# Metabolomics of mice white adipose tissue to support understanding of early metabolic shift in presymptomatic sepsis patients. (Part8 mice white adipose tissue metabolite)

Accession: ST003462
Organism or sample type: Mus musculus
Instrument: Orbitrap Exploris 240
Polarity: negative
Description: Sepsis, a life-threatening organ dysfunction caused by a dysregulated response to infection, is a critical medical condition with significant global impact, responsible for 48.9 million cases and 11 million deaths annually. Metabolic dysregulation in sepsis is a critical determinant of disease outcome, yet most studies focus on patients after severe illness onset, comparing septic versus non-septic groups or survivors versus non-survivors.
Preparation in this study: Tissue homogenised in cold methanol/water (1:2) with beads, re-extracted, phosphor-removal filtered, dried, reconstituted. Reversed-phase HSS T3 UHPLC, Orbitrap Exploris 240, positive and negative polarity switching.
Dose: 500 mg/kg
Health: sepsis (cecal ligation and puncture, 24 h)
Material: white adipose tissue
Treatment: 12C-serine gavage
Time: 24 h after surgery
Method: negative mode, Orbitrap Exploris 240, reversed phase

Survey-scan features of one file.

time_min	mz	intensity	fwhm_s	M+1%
8.58	382.131	6.1e4	7	-
8.58	433.128	5.9e4	5	-
8.58	327.831	5.6e4	22	-
8.58	511.071	5.1e4	8	-
8.58	93.909	5.0e4	55	-
8.58	187.889	4.3e4	53	-
8.59	526.851	5.6e4	53	-
8.59	309.153	5.3e4	10	-
8.59	678.796	4.4e4	17	-
8.59	266.896	4.2e4	39	-
8.59	270.971	4.1e4	53	-
8.59	87.925	4.1e4	18	-
8.59	647.046	4.0e4	7	-
8.59	515.823	3.7e4	24	-
8.59	557.813	3.4e4	4	-
8.60	186.904	1.4e5	15	-
8.60	159.897	1.3e5	56	-
8.60	303.913	1.3e5	67	-
8.60	176.910	1.2e5	57	-
8.60	223.901	1.0e5	10	-
8.60	122.894	9.6e4	61	-
8.60	247.902	9.1e4	42	-
8.60	191.860	6.9e4	17	-
8.60	212.911	6.8e4	10	-
8.60	241.914	6.2e4	19	-
8.60	193.857	6.1e4	58	-
8.60	184.856	6.1e4	34	-
8.60	174.926	4.7e4	13	-
8.60	342.854	4.6e4	32	-
8.60	127.942	3.5e4	8	-
8.60	174.951	3.4e4	15	-
8.60	458.001	3.4e4	4	-
8.60	187.873	3.3e4	10	-
8.60	182.902	3.1e4	17	-
8.60	285.853	2.9e4	6	-
8.60	261.901	2.8e4	9	-
8.61	129.867	1.4e5	57	-
8.61	240.872	1.3e5	63	-
8.61	293.885	1.0e5	44	-
8.61	213.873	9.6e4	51	-
8.61	134.895	7.9e4	7	-
8.61	228.908	7.8e4	7	-
8.61	281.902	6.6e4	61	-
8.61	235.858	6.0e4	47	-
8.61	194.924	6.0e4	83	-
8.61	160.893	5.7e4	60	-
8.61	205.883	5.2e4	63	-
8.61	188.888	5.1e4	40	-
8.61	165.933	4.7e4	51	-
8.61	165.894	4.2e4	13	-
8.61	324.908	3.7e4	13	-
8.61	171.947	3.5e4	13	-
8.61	539.825	3.4e4	15	-
8.61	556.817	3.3e4	15	-
8.61	105.017	3.2e4	6	-
8.61	406.862	2.8e4	5	-
8.62	214.867	1.3e5	61	-
8.62	162.893	7.7e4	62	-
8.62	233.155	5.7e4	3	-
8.62	121.923	4.4e4	42	-
8.62	793.692	3.8e4	8	-
8.62	582.881	3.1e4	11	-
8.62	89.941	2.9e4	10	-
8.62	208.977	2.8e4	6	-
8.62	204.974	2.7e4	7	-
8.63	466.816	8.4e4	60	-
8.63	470.838	8.3e4	76	-
8.63	210.884	6.7e4	46	-
8.63	178.904	5.1e4	18	-
8.63	263.866	3.9e4	7	-
8.63	766.696	3.5e4	26	-
8.63	426.829	3.4e4	16	-
8.63	314.848	3.2e4	9	-
8.63	152.978	2.9e4	4	-
8.63	608.735	2.7e4	6	-
8.64	102.934	8.1e4	9	-
8.64	670.780	7.2e4	55	-
8.64	310.857	6.2e4	59	-
8.64	222.901	5.5e4	51	-
8.64	478.777	5.4e4	81	-
8.64	209.919	5.4e4	6	-
8.64	269.877	5.4e4	54	-
8.64	271.192	4.6e4	3	-
8.64	517.779	3.9e4	19	-
8.64	398.887	3.4e4	10	-
8.64	233.890	3.0e4	9	-
8.65	236.929	1.2e5	65	-
8.65	245.887	7.7e4	57	-
8.65	121.913	5.6e4	20	-
8.65	103.920	5.3e4	38	-
8.65	305.861	4.3e4	64	-
8.65	133.904	3.5e4	59	-
8.65	538.826	3.4e4	7	-
8.65	102.957	3.3e4	9	-
8.65	477.778	3.1e4	7	-
8.65	179.903	3.0e4	7	-
8.65	174.961	2.8e4	7	-
8.67	114.918	1.0e5	59	-
8.67	278.890	4.2e4	65	-
8.67	480.811	3.7e4	7	-
8.67	748.723	3.6e4	13	-
8.67	147.942	3.5e4	9	-
8.67	483.792	3.1e4	7	-
8.67	507.876	3.1e4	8	-
8.67	384.874	2.7e4	3	-
8.68	200.859	6.8e4	7	-
8.68	164.896	3.6e4	17	-
8.68	186.888	2.9e4	5	-
8.69	443.831	1.3e5	69	-
8.69	102.933	6.6e4	3	-
8.69	523.775	5.3e4	56	-
8.69	394.817	3.6e4	22	-
8.69	330.899	2.9e4	6	-
8.69	271.874	2.9e4	14	-
8.69	299.825	2.7e4	10	-
8.70	448.132	9.3e4	3	-
8.70	458.161	8.2e4	3	-
8.70	151.884	7.7e4	30	-
8.70	172.894	4.6e4	50	-
8.70	136.984	3.5e4	42	-
8.70	214.926	3.0e4	9	-
8.70	114.949	2.7e4	10	-
8.71	88.933	4.5e4	72	-
8.71	166.994	3.4e4	9	-
8.71	451.808	3.0e4	6	-
8.72	207.976	6.0e4	60	-
8.72	586.818	5.2e4	50	-
8.72	744.783	3.4e4	5	-
8.72	518.831	3.2e4	3	-
8.73	150.877	1.4e5	56	-
8.73	294.954	5.3e4	56	-
8.73	673.742	3.3e4	12	-
8.73	251.915	3.3e4	6	-
8.73	494.816	3.0e4	5	-
8.73	158.893	3.0e4	13	-
8.73	474.192	2.8e4	7	-
8.73	343.893	2.8e4	5	-
8.73	598.778	2.7e4	5	-
8.74	133.907	1.4e5	65	-
8.74	223.902	1.1e5	3	-
8.74	310.931	8.7e4	69	-
8.74	125.899	7.8e4	53	-
8.74	212.921	4.7e4	66	-
8.74	672.779	4.0e4	10	-
8.74	348.839	3.2e4	7	-
8.74	146.884	3.1e4	11	-
8.75	304.908	1.3e5	80	-
8.75	355.849	2.9e4	7	-
8.76	207.968	5.6e4	67	-
8.76	152.978	3.7e4	3	-
8.76	321.872	2.7e4	7	-
8.78	462.889	1.2e5	42	-
8.78	92.920	1.0e5	14	-
8.78	98.907	8.2e4	8	-
8.78	297.925	6.0e4	3	-
8.78	101.981	5.4e4	11	-
8.79	390.906	1.4e5	8	-
8.79	793.136	1.1e5	5	-
8.79	102.934	8.0e4	9	-
8.79	185.947	7.8e4	11	-
8.79	570.210	7.3e4	7	-
8.80	509.235	1.5e5	4	-
8.80	761.198	1.4e5	6	-
8.80	574.145	1.4e5	5	-
8.80	555.239	1.1e5	5	-
8.80	553.213	1.0e5	4	-
8.80	248.922	8.3e4	5	-
8.80	217.952	8.0e4	8	-
8.80	495.266	8.0e4	5	-
8.80	187.098	7.0e4	9	-
8.80	562.180	6.6e4	5	-
8.81	551.198	1.5e5	4	-
8.81	556.201	1.4e5	5	-
8.81	469.264	1.4e5	5	-
8.81	203.074	1.3e5	3	-
8.81	353.200	1.2e5	3	-
8.81	157.931	1.2e5	6	-
8.81	554.195	1.2e5	4	-
8.81	509.204	1.2e5	3	-
8.81	143.952	1.1e5	7	-
8.81	146.966	1.0e5	10	-
8.81	102.828	1.0e5	3	-
8.81	549.287	9.7e4	4	-
8.81	669.161	9.7e4	5	-
8.81	114.329	9.6e4	3	-
8.81	569.306	9.1e4	5	-
8.81	611.155	8.7e4	5	-
8.81	326.188	8.4e4	5	-
8.81	936.519	8.1e4	3	-
8.81	159.887	7.3e4	6	-
8.81	874.533	7.2e4	3	-
8.81	102.826	7.1e4	3	-
8.81	629.221	6.6e4	5	-
8.82	881.578	1.2e5	3	-
8.82	572.147	1.0e5	3	-
8.82	549.202	1.0e5	6	-
8.82	705.168	7.4e4	5	-
8.83	455.187	1.2e5	5	-
8.83	229.937	1.1e5	7	-
8.83	293.178	9.3e4	5	-
8.83	455.313	8.0e4	4	-
8.83	773.154	7.5e4	5	-
8.83	131.944	6.8e4	6	-
8.83	655.166	6.6e4	5	-
8.84	647.206	1.3e5	5	-
8.84	376.891	1.2e5	8	-
8.84	393.250	1.1e5	2	-
8.84	692.205	1.1e5	6	-
8.84	715.200	1.1e5	5	-
8.84	615.194	9.4e4	5	-
8.84	300.920	8.3e4	10	-
8.84	695.212	8.2e4	5	-
8.84	687.194	8.0e4	4	-
8.84	396.146	4.9e4	5	-
8.85	394.152	1.4e5	3	-
8.85	255.929	1.3e5	9	-
8.85	147.942	3.7e4	18	-
8.86	377.162	1.2e5	3	-
8.86	445.149	1.1e5	3	-
8.86	436.132	1.1e5	3	-
8.87	390.872	4.6e4	47	-
8.88	327.831	4.9e4	24	-
8.88	349.904	4.5e4	7	-
8.88	619.767	4.3e4	11	-
8.88	556.720	3.8e4	22	-
8.88	344.864	3.2e4	4	-
8.88	233.890	2.9e4	4	-
8.89	219.950	1.0e5	9	-
8.89	223.901	9.3e4	5	-
8.89	539.826	3.3e4	5	-
8.91	530.792	3.7e4	9	-
8.91	394.818	3.0e4	5	-
8.92	102.934	6.9e4	5	-
8.92	610.810	5.5e4	4	-
8.92	318.798	5.2e4	134	-
8.92	673.742	4.0e4	5	-
8.92	690.750	3.5e4	10	-
8.92	410.812	3.3e4	9	-
8.92	519.778	3.2e4	6	-
8.92	477.778	2.8e4	7	-
8.93	747.692	5.3e4	14	-
8.93	212.921	4.6e4	12	-
8.93	541.824	4.4e4	5	-
8.93	309.857	3.6e4	18	-
8.93	451.808	2.8e4	7	-
8.94	530.024	1.0e5	3	-
8.94	600.008	8.2e4	3	-
8.94	147.947	6.2e4	9	-
8.94	518.041	5.8e4	3	-
8.94	426.829	4.9e4	34	-
8.94	127.942	4.9e4	3	-
8.94	174.926	3.7e4	6	-
8.94	83.931	3.7e4	12	-
8.94	182.902	3.4e4	7	-
8.94	251.938	3.3e4	8	-
8.94	538.801	3.1e4	13	-
8.94	507.876	2.9e4	10	-
8.94	450.842	2.9e4	9	-
8.94	136.906	2.8e4	8	-
8.94	174.961	2.8e4	6	-
8.95	223.901	8.9e4	5	-
8.95	498.785	4.2e4	12	-
8.95	223.951	4.1e4	103	-
8.95	162.934	4.1e4	5	-
8.95	488.779	4.0e4	5	-
8.95	515.131	3.7e4	10	-
8.95	174.951	3.5e4	9	-
8.95	314.848	3.3e4	6	-
8.95	171.886	3.3e4	11	-
8.95	119.033	3.1e4	9	-
8.95	406.862	2.9e4	16	-
8.95	324.908	2.7e4	6	-
8.96	447.144	1.1e5	7	-
8.96	525.087	9.8e4	6	-
8.96	603.030	3.7e4	4	-
8.96	474.192	3.6e4	7	-
8.96	132.923	3.3e4	20	-
8.96	290.890	3.3e4	5	-
8.96	306.908	3.2e4	12	-
8.97	396.146	1.2e5	7	-
8.97	219.951	7.7e4	9	-
8.97	661.062	7.4e4	7	-
8.97	593.074	7.4e4	5	-
8.97	295.881	4.6e4	12	-
8.97	216.870	3.7e4	9	-
8.97	441.127	3.6e4	3	-
8.97	669.750	3.4e4	11	-
8.97	323.169	3.2e4	12	-
8.97	739.004	3.0e4	5	-
8.97	274.960	2.9e4	9	-
8.97	147.935	2.7e4	9	-
8.97	214.880	2.7e4	13	-
8.98	178.904	4.5e4	16	-
8.98	489.825	4.1e4	30	-
8.98	654.806	3.9e4	18	-
8.98	218.952	3.8e4	10	-
8.98	89.941	3.3e4	5	-
8.98	330.899	3.2e4	10	-
8.99	457.099	1.1e5	6	-
8.99	308.864	4.4e4	11	-
8.99	474.781	4.1e4	12	-
8.99	305.870	3.4e4	10	-
8.99	174.865	3.3e4	12	-
8.99	333.865	3.0e4	7	-
9.00	496.790	4.7e4	63	-
9.00	147.939	3.9e4	16	-
9.00	228.897	3.1e4	7	-
9.01	305.860	5.2e4	24	-
9.01	192.890	3.2e4	9	-
9.01	105.017	3.0e4	9	-
9.01	176.949	2.9e4	14	-
9.03	293.179	5.6e4	15	-
9.03	214.926	3.5e4	29	-
9.03	241.914	3.2e4	11	-
9.03	117.000	3.0e4	16	-
9.03	256.921	2.9e4	6	-
9.04	468.816	3.7e4	19	-
9.04	556.817	3.6e4	12	-
9.04	355.849	3.1e4	9	-
9.04	130.984	3.0e4	9	-
9.04	535.807	2.8e4	15	-
9.05	431.107	6.7e4	3	-
9.05	421.078	5.8e4	3	-
9.05	290.890	2.9e4	9	-
9.05	159.008	2.7e4	3	-
9.06	398.072	1.1e5	3	-
9.06	400.069	8.4e4	3	-
9.06	410.098	7.1e4	3	-
9.06	204.897	4.1e4	37	-
9.06	480.141	4.0e4	4	-
9.06	233.890	3.6e4	13	-
9.06	398.887	2.8e4	5	-
9.06	75.009	2.7e4	6	-
9.07	482.138	1.1e5	5	-
9.07	219.951	9.1e4	11	-
9.07	421.188	8.5e4	3	-
9.07	489.175	5.7e4	3	-
9.07	438.178	5.6e4	3	-
9.07	191.932	5.5e4	22	-
9.07	270.971	4.5e4	32	-
9.07	186.934	3.7e4	14	-
9.08	514.148	1.2e5	5	-
9.08	102.933	7.2e4	5	-
9.08	417.208	6.0e4	5	-
9.08	383.221	5.8e4	3	-
9.08	738.022	5.8e4	3	-
9.08	593.100	5.2e4	3	-
9.08	508.135	4.9e4	3	-
9.08	492.167	4.9e4	3	-
9.08	508.086	4.1e4	3	-
9.08	592.091	4.0e4	3	-
9.08	505.244	4.0e4	3	-
9.08	240.855	3.5e4	10	-
9.08	141.936	3.2e4	12	-
9.08	510.083	3.0e4	5	-
9.09	550.126	6.1e4	4	-
9.09	455.188	6.1e4	9	-
9.09	434.137	5.1e4	4	-
9.09	384.873	5.0e4	11	-
9.09	262.858	2.8e4	9	-
9.09	488.808	2.8e4	7	-
9.10	127.942	3.4e4	8	-
9.10	136.906	2.9e4	8	-
9.10	418.846	2.7e4	7	-
9.11	121.923	3.9e4	23	-
9.11	152.978	3.1e4	11	-
9.11	538.826	2.9e4	19	-
9.11	126.905	2.9e4	5	-
9.12	102.934	8.7e4	13	-
9.12	130.984	3.7e4	10	-
9.12	305.870	3.5e4	13	-
9.12	407.879	3.2e4	22	-
9.12	611.717	3.1e4	15	-
9.12	557.871	3.1e4	4	-
9.12	186.114	2.9e4	11	-
9.12	180.919	2.8e4	6	-
9.14	223.901	1.1e5	12	-
9.14	524.189	4.6e4	3	-
9.14	669.750	4.3e4	5	-
9.14	314.848	3.2e4	8	-
9.15	522.192	9.3e4	6	-
9.15	555.226	6.0e4	3	-
9.15	690.693	2.9e4	5	-
9.16	250.884	4.5e4	69	-
9.16	672.780	3.7e4	7	-
9.16	414.851	3.7e4	13	-
9.16	256.867	3.4e4	55	-
9.16	744.784	3.1e4	9	-
9.16	320.834	2.9e4	12	-
9.17	241.914	4.6e4	6	-
9.17	306.908	2.8e4	3	-
9.18	237.873	6.1e4	6	-
9.18	297.925	4.2e4	12	-
9.18	385.163	4.2e4	14	-
9.18	271.874	2.9e4	9	-
9.18	203.074	2.8e4	7	-
9.19	506.204	1.3e5	4	-
9.19	557.202	9.3e4	3	-
9.19	567.157	6.4e4	3	-
9.19	474.192	3.7e4	6	-
